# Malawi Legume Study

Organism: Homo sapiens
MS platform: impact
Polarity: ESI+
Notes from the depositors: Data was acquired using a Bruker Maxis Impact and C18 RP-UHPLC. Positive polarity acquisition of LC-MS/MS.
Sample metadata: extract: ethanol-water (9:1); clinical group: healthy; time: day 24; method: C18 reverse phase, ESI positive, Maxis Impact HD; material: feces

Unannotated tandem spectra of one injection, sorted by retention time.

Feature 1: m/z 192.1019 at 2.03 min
strong (>30%): 135.040 192.105
medium (5-30%): 133.064 134.061 134.093 159.805 168.023 171.041 175.083

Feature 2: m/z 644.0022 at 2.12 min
strong (>30%): 644.011
medium (5-30%): 126.058 129.877 248.099 269.071 331.925 353.371 402.048 412.998 421.051 447.504 485.107 506.269 526.560 566.397 637.631 641.001 642.033

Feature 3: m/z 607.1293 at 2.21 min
strong (>30%): 337.103 338.105
medium (5-30%): 251.057 271.036 277.981 285.958 293.013 300.099 329.966 337.063 352.942 403.017 403.989 422.046 447.008 468.070 474.865 573.197

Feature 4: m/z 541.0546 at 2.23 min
strong (>30%): 156.011 271.032
medium (5-30%): 116.026 272.032 273.025
weak (<5%): 270.993

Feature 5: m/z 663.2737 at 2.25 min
strong (>30%): 343.129
medium (5-30%): 344.132 345.131 622.027
weak (<5%): 335.085 343.049 614.037

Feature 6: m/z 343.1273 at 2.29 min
strong (>30%): 343.126
medium (5-30%): 89.058 137.063 162.012 163.076 165.088 206.100 213.068 224.028 227.173 232.053 258.187 259.893 266.925 300.252 320.203 323.998 331.213

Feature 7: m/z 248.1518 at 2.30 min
strong (>30%): 225.090 229.202 248.151
medium (5-30%): 112.110 131.049 154.988 155.119 166.101 179.087 181.066 197.095 197.141 210.070 226.062 226.093 227.147 230.214 240.137

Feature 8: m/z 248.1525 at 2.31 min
strong (>30%): 155.117 225.090 248.152
medium (5-30%): 112.112 119.050 131.050 182.072 203.219 210.067 226.096 229.201 240.139
weak (<5%): 113.070 179.086

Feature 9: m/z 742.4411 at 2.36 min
strong (>30%): 495.296
medium (5-30%): 422.212 466.273 478.259 496.228 496.297 497.293
weak (<5%): 411.388

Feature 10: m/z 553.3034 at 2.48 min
strong (>30%): 553.299
medium (5-30%): 100.077 139.007 216.098 252.124 300.954 319.013 320.164 328.233 335.089 366.154 367.003 386.065 455.001 473.876 536.176 537.234 542.529

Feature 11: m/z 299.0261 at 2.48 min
strong (>30%): 184.006 299.030
medium (5-30%): 110.059 116.072 120.046 133.085 148.050 180.073 185.013 195.027 200.918 225.159 231.054 243.133 253.100 267.081 281.127 297.185

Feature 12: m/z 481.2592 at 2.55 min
strong (>30%): 481.260
medium (5-30%): 97.100 132.078 158.925 168.065 182.106 247.071 289.089 328.118 340.056 349.090 367.001 396.963 401.829 463.259 463.742 464.149 472.711

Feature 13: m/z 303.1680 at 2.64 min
strong (>30%): 180.101
medium (5-30%): 120.078 121.088 124.075 138.091 181.108 182.079 218.993 303.171
weak (<5%): 134.100 157.132 166.080 206.064 213.015 268.004

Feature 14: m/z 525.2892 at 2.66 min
strong (>30%): 525.284
medium (5-30%): 129.102 153.097 157.088 193.990 196.990 211.028 235.917 249.040 369.153 389.067 411.173 428.034 443.169 481.228 485.084 486.952 496.291

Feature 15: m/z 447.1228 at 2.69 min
strong (>30%): 229.039 329.071 330.074
medium (5-30%): 131.086 171.089 211.033 267.134 271.021 276.167 280.007 306.026 311.042 327.085 355.221 356.025 415.903 428.193 445.212

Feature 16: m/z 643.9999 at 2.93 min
strong (>30%): 107.084 216.925 248.084 285.116 326.040 376.000 442.531 479.746 519.963 533.205 561.363 571.070 576.176 579.250 582.172 595.229 619.891 629.215

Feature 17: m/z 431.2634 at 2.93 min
strong (>30%): 307.192 431.263
medium (5-30%): 86.098 168.105 193.111 195.115 221.127 232.138 259.131 287.111 311.151 381.147 383.011 400.706 407.041 411.480 423.236 429.200

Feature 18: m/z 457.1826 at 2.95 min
strong (>30%): 332.100
medium (5-30%): 127.093 136.075 147.044 164.073 224.962 228.071 270.109 271.080 314.090 332.045 333.100 334.105 345.253 417.093 433.500 454.207 457.181

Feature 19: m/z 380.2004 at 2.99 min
strong (>30%): 180.101 303.168
medium (5-30%): 98.090 113.056 120.076 124.077 150.058 175.105 181.107 219.920 255.119 304.172 308.176 322.026 349.117 365.883 378.242 380.201

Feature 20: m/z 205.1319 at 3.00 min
strong (>30%): 205.129
medium (5-30%): 125.979 136.017 165.071 178.124 194.885
weak (<5%): 83.060 105.031 152.070 158.045 162.027 163.003 179.000 191.031

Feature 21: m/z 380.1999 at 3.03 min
strong (>30%): 180.101 303.169
medium (5-30%): 124.078 147.046 156.139 177.092 181.104 183.162 278.077 295.129 298.035 304.172 318.974 332.701 344.160 347.116 357.233 380.199

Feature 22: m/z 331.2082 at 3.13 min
strong (>30%): 331.212
medium (5-30%): 124.076 148.901 149.062 166.866 193.092 206.065 210.111 223.012 268.223 283.096 288.021 291.147 302.858 304.170 310.156 314.374 319.008

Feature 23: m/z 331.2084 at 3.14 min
strong (>30%): 331.209
medium (5-30%): 124.075 149.058 259.076 329.198
weak (<5%): 112.116 149.095 186.087 211.012 212.084 214.113 236.936 257.010 269.071 293.201 297.123 308.904 317.051

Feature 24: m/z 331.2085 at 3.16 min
strong (>30%): 331.210
medium (5-30%): 329.189
weak (<5%): 118.082 136.053 143.053 149.060 150.065 166.031 185.131 201.125 234.955 259.013 260.064 269.123 271.054 284.989 298.068 327.117

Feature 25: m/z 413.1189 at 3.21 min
strong (>30%): 413.118
medium (5-30%): 107.049 111.084 167.077 187.142 210.157 212.154 241.146 269.130 299.157 311.242 325.100 344.100 365.997 378.049 380.045 402.977 411.209

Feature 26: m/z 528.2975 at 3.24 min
strong (>30%): 353.179 412.316 510.291 511.313 528.305
medium (5-30%): 119.083 161.135 167.070 208.052 255.212 281.082 298.119 413.332 430.325 452.139 467.892 469.320 511.272

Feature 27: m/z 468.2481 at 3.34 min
strong (>30%): 344.169 468.244
medium (5-30%): 140.066 166.091 208.047 211.126 212.127 231.100 242.197 269.126 271.141 285.161 345.173 347.164 355.000 365.185 367.248 432.315

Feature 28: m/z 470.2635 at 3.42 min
strong (>30%): 344.172 345.171 470.266
medium (5-30%): 150.127 180.102 271.143 272.157 285.158 343.169 349.275 376.207 394.983 405.208 413.225 449.841 467.349 468.248 468.307

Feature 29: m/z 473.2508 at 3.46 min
strong (>30%): 180.103 303.171 347.160
medium (5-30%): 100.075 120.089 141.056 151.109 152.081 168.065 181.105 234.189 244.884 246.189 304.171 372.997 462.021 470.258 473.256

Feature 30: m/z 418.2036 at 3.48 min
strong (>30%): 294.137 295.143
medium (5-30%): 220.099 221.105 233.109 235.125 291.171 296.144 331.219
weak (<5%): 249.135 257.962 261.051 356.910

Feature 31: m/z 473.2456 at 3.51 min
strong (>30%): 180.102 303.168 347.162
medium (5-30%): 120.081 124.073 168.064 180.062 181.111 246.152 304.160 468.057 471.264
weak (<5%): 147.068 247.053 323.047 345.149 438.868

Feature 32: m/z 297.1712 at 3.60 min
strong (>30%): 96.082 124.077 125.085 126.094 164.069 211.120 212.130 225.138 285.162 297.173
medium (5-30%): 83.076 179.106 198.085 210.117 224.050 284.118 284.154 295.153

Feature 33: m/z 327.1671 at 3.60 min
strong (>30%): 327.171
medium (5-30%): 124.073 136.109 158.929 177.094 197.055 202.087 241.055 274.948 281.190 285.970 286.152 292.809 297.160 303.075 316.145 317.660 325.138

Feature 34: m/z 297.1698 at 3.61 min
strong (>30%): 124.075 126.090 211.124 285.158 297.169
medium (5-30%): 83.085 121.066 125.080 154.003 196.101 212.128 225.140 237.097 266.154 270.133 272.142 286.166 295.235

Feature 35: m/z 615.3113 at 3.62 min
strong (>30%): 613.298 615.314
medium (5-30%): 167.042 202.082 305.006 325.154 327.156 365.150 366.143 427.926 456.351 469.669 488.221 490.238 492.250 493.253 549.799 555.241

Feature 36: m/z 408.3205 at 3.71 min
strong (>30%): 408.317
medium (5-30%): 86.096 149.057 157.098 166.087 191.023 284.123 337.209 339.221 343.084 352.234 366.708 371.252 383.020 391.209 393.685 398.775 406.311

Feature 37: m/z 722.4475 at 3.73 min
strong (>30%): 722.447
medium (5-30%): 141.107 253.197 274.118 316.062 317.902 344.170 403.154 409.101 507.931 543.047 550.594 591.536 609.093 640.601 648.266 669.549 686.197

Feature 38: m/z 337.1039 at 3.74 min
strong (>30%): 337.104
medium (5-30%): 126.089 230.034 279.832 324.144 325.155 335.219
weak (<5%): 95.059 177.013 210.057 212.971 214.062 279.218 280.867 288.972 329.117 334.158 335.188

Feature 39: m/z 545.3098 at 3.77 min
strong (>30%): 298.166 421.235 545.318
medium (5-30%): 166.084 209.106 227.114 233.043 246.034 297.161 299.170 327.835 406.207 420.225 421.199 422.247 443.190 490.087 543.299

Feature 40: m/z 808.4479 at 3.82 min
strong (>30%): 808.449
medium (5-30%): 157.048 301.157 322.067 380.184 416.179 416.970 455.417 470.238 504.850 526.432 566.079 596.344 599.529 628.701 650.398 663.702 696.380

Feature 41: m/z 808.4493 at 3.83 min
strong (>30%): 808.447
medium (5-30%): 139.079 157.099 184.123 200.067 253.187 264.147 283.140 304.929 363.122 438.019 518.259 575.986 586.903 596.419 764.453 765.467 794.498

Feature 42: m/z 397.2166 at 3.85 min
strong (>30%): 272.127
medium (5-30%): 212.108 254.121 257.103 273.128 395.201
weak (<5%): 199.103 213.118 274.135 379.290

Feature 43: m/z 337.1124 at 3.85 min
strong (>30%): 99.083 117.032 126.093 154.094 201.008 225.124 242.063 265.094 266.710 317.665 320.738 324.148 324.651 325.157 325.654 326.159
medium (5-30%): 228.084 327.162

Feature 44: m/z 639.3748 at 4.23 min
strong (>30%): 180.101 206.118 222.111 347.200 349.212
medium (5-30%): 103.068 133.085 164.104 221.147 223.116 224.134 225.134 285.159 348.206 350.215 470.266 637.277 639.378

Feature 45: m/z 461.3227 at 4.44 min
strong (>30%): 461.326
medium (5-30%): 172.903 222.066 251.173 282.216 307.147 335.186 427.131 442.330 458.824
weak (<5%): 129.024 143.106 202.119 389.086 401.205 425.671 433.732 441.748

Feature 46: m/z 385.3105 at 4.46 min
strong (>30%): 385.306
medium (5-30%): 124.082 129.093 133.096 135.113 157.106 161.128 165.074 185.134 214.170 215.179 255.215 276.072 277.214 281.235 283.267 319.139 367.303

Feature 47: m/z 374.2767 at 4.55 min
strong (>30%): 355.264
medium (5-30%): 145.102 185.135 227.179 239.182 245.153 254.204 337.253 356.265 374.277
weak (<5%): 213.166 247.175 357.277

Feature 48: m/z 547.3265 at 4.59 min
strong (>30%): 180.102 257.165 303.171
medium (5-30%): 134.098 146.102 180.141 181.106 243.150 255.150 271.142 297.159 298.167 304.175 308.141 422.245 486.556 545.341 547.320

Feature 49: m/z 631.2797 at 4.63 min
strong (>30%): 180.101 242.072 347.130 348.131 359.126 365.138 366.142 367.151 508.205 631.272
medium (5-30%): 99.988 222.043 329.116 349.153 356.137 454.205 455.208 581.301

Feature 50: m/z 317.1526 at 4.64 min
strong (>30%): 180.102
medium (5-30%): 83.084 121.088 124.076 149.058 181.108 196.068 204.039 206.052 222.044 224.057 240.055 242.073 258.065 303.166
weak (<5%): 178.056 207.054 304.179

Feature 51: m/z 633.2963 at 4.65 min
strong (>30%): 347.124 365.145 367.154 633.302
medium (5-30%): 180.103 218.048 224.064 236.063 242.065 254.066 258.065 329.116 349.141 359.130 377.142 400.127 454.202 631.280

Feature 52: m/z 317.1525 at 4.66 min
strong (>30%): 180.102
medium (5-30%): 120.082 124.076 138.090 149.060 178.052 181.105 196.064 204.032 214.072 224.060 240.056 242.072 258.065 303.172
weak (<5%): 222.043 226.038 299.164

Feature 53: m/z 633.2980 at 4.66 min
strong (>30%): 180.103 365.139 631.279 633.296
medium (5-30%): 222.042 224.060 236.057 240.053 242.072 329.116 347.130 348.125 367.150 401.138 454.204 506.209 508.216 509.225

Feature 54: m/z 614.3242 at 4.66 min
strong (>30%): 202.084 313.152 325.151
medium (5-30%): 180.103 190.080 303.170 304.170 314.157 315.166 327.170 347.130 365.136
weak (<5%): 181.103 305.186 326.160 511.212

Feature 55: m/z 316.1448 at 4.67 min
strong (>30%): 180.103 240.054 303.170
medium (5-30%): 95.089 120.081 124.074 149.059 181.103 182.049 204.039 214.076 222.042 224.058 242.070 255.161 258.061 304.176 316.143

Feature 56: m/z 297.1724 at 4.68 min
strong (>30%): 126.089 154.077 166.087 180.102
medium (5-30%): 110.060 124.074 125.083 131.073 132.083 163.082 164.071 167.091 172.087 181.107 225.135 235.129 271.153 285.155

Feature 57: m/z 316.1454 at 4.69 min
strong (>30%): 180.101
medium (5-30%): 121.090 124.075 149.059 166.089 181.104 196.065 204.035 222.046 240.053 242.073 246.158 254.073 255.163 258.063 303.174
weak (<5%): 178.058 304.187

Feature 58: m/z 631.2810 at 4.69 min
strong (>30%): 365.141 631.280
medium (5-30%): 180.099 197.107 240.049 281.103 303.168 347.127 349.146 359.132 366.134 367.159 377.145 401.138 506.191 508.211 569.065 587.271

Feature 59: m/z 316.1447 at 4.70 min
strong (>30%): 180.103
medium (5-30%): 124.074 149.057 166.090 178.056 180.075 181.111 204.034 214.076 214.918 222.045 231.105 240.057 242.074 243.077 258.061 303.171 304.171

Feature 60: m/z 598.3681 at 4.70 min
strong (>30%): 180.102
medium (5-30%): 181.105 303.171 304.174 305.186 306.190 595.348
